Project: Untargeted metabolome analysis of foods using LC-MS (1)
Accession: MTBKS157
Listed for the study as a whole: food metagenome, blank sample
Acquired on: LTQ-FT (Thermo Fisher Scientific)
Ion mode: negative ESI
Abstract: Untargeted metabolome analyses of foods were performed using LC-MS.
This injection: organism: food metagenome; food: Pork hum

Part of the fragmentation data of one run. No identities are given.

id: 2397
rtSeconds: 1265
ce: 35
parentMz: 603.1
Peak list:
[585.3, 13];[584.4, 16];[567.1, 6];[559.8, 4];[559.2, 14];[512.8, 8];[505.2, 100];[465.3, 5];
[259.1, 87]
//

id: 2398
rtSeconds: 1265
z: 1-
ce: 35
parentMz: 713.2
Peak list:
[695.4, 16];[694.5, 20];[683.8, 11];[667.3, 60];[650.3, 11];[583.3, 7];[530.5, 10];[451.3, 13];
[446.3, 12];[406.2, 9];[369.2, 100];[368.1, 9];[356.4, 20];[227.4, 7]
//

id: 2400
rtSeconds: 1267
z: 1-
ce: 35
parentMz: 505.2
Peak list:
[461.0, 10];[459.2, 12];[450.2, 12];[343.1, 17];[341.3, 16];[325.2, 100];[323.2, 19];[281.1, 19];
[280.5, 13];[263.0, 15];[221.0, 65];[181.1, 7];[179.0, 93];[161.0, 78]
//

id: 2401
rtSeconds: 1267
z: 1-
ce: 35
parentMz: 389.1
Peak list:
[343.2, 100]
//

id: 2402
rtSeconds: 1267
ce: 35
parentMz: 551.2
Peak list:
[505.3, 100];[369.2, 5]
//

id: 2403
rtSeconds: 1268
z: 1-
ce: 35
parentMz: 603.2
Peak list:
[559.5, 38];[556.9, 18];[505.1, 100]
//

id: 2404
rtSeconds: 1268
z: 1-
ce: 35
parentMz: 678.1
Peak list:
[660.3, 8];[659.4, 18];[580.2, 15];[546.0, 12];[541.3, 9];[505.5, 17];[499.2, 32];[451.5, 12];
[390.3, 62];[372.2, 100];[305.0, 39];[286.9, 7];[269.0, 11];[211.1, 26]
//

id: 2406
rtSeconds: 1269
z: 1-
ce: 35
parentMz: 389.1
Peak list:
[343.2, 100]
//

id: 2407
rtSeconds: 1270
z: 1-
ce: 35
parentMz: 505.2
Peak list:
[486.2, 10];[468.8, 12];[459.2, 26];[343.2, 28];[341.1, 20];[330.2, 13];[325.1, 89];[281.1, 26];
[262.8, 35];[221.1, 85];[181.2, 10];[179.0, 64];[160.9, 100];[142.9, 12]
//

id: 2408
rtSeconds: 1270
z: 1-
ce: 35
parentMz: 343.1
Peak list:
[180.0, 43];[178.9, 100];[163.1, 6];[162.0, 6];[161.1, 25];[149.0, 4];[144.1, 14];[143.0, 13];
[130.9, 11];[119.0, 10];[114.0, 4];[113.0, 16];[101.0, 10]
//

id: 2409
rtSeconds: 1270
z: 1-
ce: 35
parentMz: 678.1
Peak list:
[660.2, 7];[659.2, 16];[642.5, 12];[632.2, 7];[580.4, 4];[505.6, 18];[499.1, 26];[451.1, 9];
[390.2, 40];[372.2, 100];[367.1, 5];[305.0, 37];[268.9, 15];[211.0, 8]
//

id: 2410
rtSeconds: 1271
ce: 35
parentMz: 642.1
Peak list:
[625.3, 23];[624.3, 100];[599.1, 47];[562.1, 62];[544.3, 90];[531.2, 64];[530.1, 56];[399.2, 94];
[385.2, 22];[384.1, 55];[337.2, 45];[322.1, 58];[318.9, 24];[304.0, 25]
//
